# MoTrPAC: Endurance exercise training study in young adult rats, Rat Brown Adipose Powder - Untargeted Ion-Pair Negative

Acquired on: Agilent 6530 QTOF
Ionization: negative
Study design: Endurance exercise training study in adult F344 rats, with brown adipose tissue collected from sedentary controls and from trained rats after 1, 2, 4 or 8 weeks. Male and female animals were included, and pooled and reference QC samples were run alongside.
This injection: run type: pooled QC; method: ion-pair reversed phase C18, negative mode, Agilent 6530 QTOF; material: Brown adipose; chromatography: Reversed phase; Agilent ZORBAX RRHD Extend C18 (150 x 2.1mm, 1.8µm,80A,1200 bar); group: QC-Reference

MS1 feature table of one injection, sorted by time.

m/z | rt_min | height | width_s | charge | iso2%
394.072 | 2.41 | 4.5e3 | 15 | - | -
694.206 | 2.41 | 4.5e3 | 7 | - | -
611.179 | 2.41 | 4.4e3 | 9 | - | -
676.233 | 2.41 | 4.0e3 | 8 | - | -
448.191 | 2.41 | 4.0e3 | 5 | - | -
215.065 | 2.41 | 3.9e3 | 7 | - | -
402.159 | 2.41 | 3.8e3 | 9 | - | -
629.152 | 2.41 | 3.8e3 | 11 | - | -
617.113 | 2.41 | 3.7e3 | 12 | - | -
606.270 | 2.41 | 3.7e3 | 7 | - | -
517.039 | 2.41 | 3.6e3 | 9 | - | -
110.025 | 2.41 | 3.5e3 | 13 | - | -
535.108 | 2.41 | 3.3e3 | 6 | - | -
747.307 | 2.41 | 3.3e3 | 5 | - | -
535.198 | 2.41 | 3.3e3 | 9 | - | -
582.181 | 2.41 | 3.2e3 | 6 | - | -
478.142 | 2.41 | 3.1e3 | 11 | - | -
594.132 | 2.41 | 3.0e3 | 6 | - | -
781.120 | 2.41 | 2.9e3 | 14 | - | -
624.241 | 2.41 | 2.8e3 | 6 | - | -
472.126 | 2.41 | 2.7e3 | 11 | - | -
523.059 | 2.41 | 2.7e3 | 10 | - | -
549.146 | 2.41 | 2.7e3 | 7 | - | -
448.282 | 2.41 | 2.6e3 | 6 | - | -
659.102 | 2.41 | 2.6e3 | 7 | - | -
467.142 | 2.41 | 2.6e3 | 8 | - | -
441.055 | 2.41 | 2.3e3 | 5 | - | -
538.217 | 2.41 | 2.3e3 | 5 | - | -
601.265 | 2.41 | 2.3e3 | 5 | - | -
588.209 | 2.41 | 2.0e3 | 6 | - | -
521.053 | 2.41 | 2.0e3 | 5 | - | -
545.037 | 2.41 | 2.0e3 | 6 | - | -
735.083 | 2.41 | 1.9e3 | 6 | - | -
620.220 | 2.41 | 1.9e3 | 6 | - | -
306.051 | 2.43 | 7.7e3 | 12 | - | -
499.070 | 2.43 | 3.8e3 | 8 | - | -
705.135 | 2.43 | 3.7e3 | 11 | - | -
687.163 | 2.43 | 3.5e3 | 10 | - | -
385.947 | 2.43 | 3.0e3 | 14 | - | -
776.210 | 2.43 | 2.8e3 | 7 | - | -
549.214 | 2.43 | 2.7e3 | 6 | - | -
570.141 | 2.43 | 2.5e3 | 7 | - | -
701.108 | 2.43 | 2.3e3 | 10 | - | -
446.172 | 2.43 | 2.3e3 | 7 | - | -
647.154 | 2.43 | 2.3e3 | 5 | - | -
561.171 | 2.43 | 2.3e3 | 5 | - | -
382.118 | 2.43 | 2.3e3 | 20 | - | -
581.072 | 2.43 | 2.2e3 | 7 | - | -
512.082 | 2.43 | 2.1e3 | 13 | - | -
434.013 | 2.43 | 2.0e3 | 11 | - | -
418.076 | 2.43 | 1.9e3 | 6 | - | -
468.051 | 2.43 | 1.9e3 | 18 | - | -
626.145 | 2.43 | 1.9e3 | 6 | - | -
511.104 | 2.43 | 1.9e3 | 8 | - | -
741.100 | 2.43 | 1.9e3 | 10 | - | -
636.218 | 2.43 | 1.9e3 | 6 | - | -
115.921 | 2.44 | 5.1e3 | 18 | - | -
390.050 | 2.44 | 4.5e3 | 11 | - | -
528.069 | 2.44 | 4.4e3 | 24 | 1 | -
494.071 | 2.44 | 2.6e3 | 11 | - | -
430.077 | 2.44 | 2.6e3 | 10 | - | -
547.045 | 2.44 | 2.5e3 | 8 | - | -
787.140 | 2.44 | 2.4e3 | 19 | - | -
707.133 | 2.44 | 2.3e3 | 9 | - | -
560.147 | 2.44 | 2.3e3 | 5 | - | -
550.053 | 2.44 | 2.3e3 | 12 | - | -
631.220 | 2.44 | 2.2e3 | 7 | - | -
488.048 | 2.44 | 2.0e3 | 23 | - | -
728.025 | 2.44 | 2.0e3 | 23 | - | -
466.032 | 2.44 | 2.0e3 | 6 | - | -
619.113 | 2.44 | 2.0e3 | 17 | - | -
131.915 | 2.44 | 1.9e3 | 12 | - | -
412.068 | 2.44 | 1.9e3 | 20 | - | -
634.063 | 2.46 | 3.5e3 | 27 | - | -
554.128 | 2.46 | 2.9e3 | 10 | - | -
131.945 | 2.46 | 2.5e3 | 16 | - | -
416.017 | 2.46 | 2.4e3 | 11 | - | -
576.093 | 2.46 | 2.4e3 | 11 | - | -
367.974 | 2.46 | 2.4e3 | 26 | - | -
543.935 | 2.46 | 2.1e3 | 18 | - | -
564.017 | 2.46 | 2.0e3 | 16 | - | -
536.059 | 2.46 | 1.9e3 | 11 | - | -
471.059 | 2.46 | 1.9e3 | 19 | - | -
698.095 | 2.46 | 1.9e3 | 5 | - | -
628.044 | 2.48 | 4.8e3 | 25 | 1 | -
467.949 | 2.48 | 3.3e3 | 16 | - | -
111.021 | 2.48 | 3.2e3 | 15 | - | -
554.056 | 2.48 | 3.1e3 | 25 | - | -
588.027 | 2.48 | 3.0e3 | 23 | - | -
570.056 | 2.48 | 2.6e3 | 13 | - | -
494.103 | 2.48 | 2.1e3 | 7 | - | -
692.076 | 2.48 | 1.9e3 | 6 | - | -
487.132 | 2.49 | 4.6e3 | 11 | - | -
710.044 | 2.49 | 2.5e3 | 6 | - | -
449.977 | 2.49 | 2.4e3 | 28 | - | -
664.011 | 2.49 | 2.3e3 | 20 | - | -
582.006 | 2.49 | 2.3e3 | 25 | - | -
429.050 | 2.49 | 2.1e3 | 5 | - | -
451.985 | 2.49 | 2.0e3 | 7 | - | -
401.051 | 2.51 | 6.1e3 | 9 | - | -
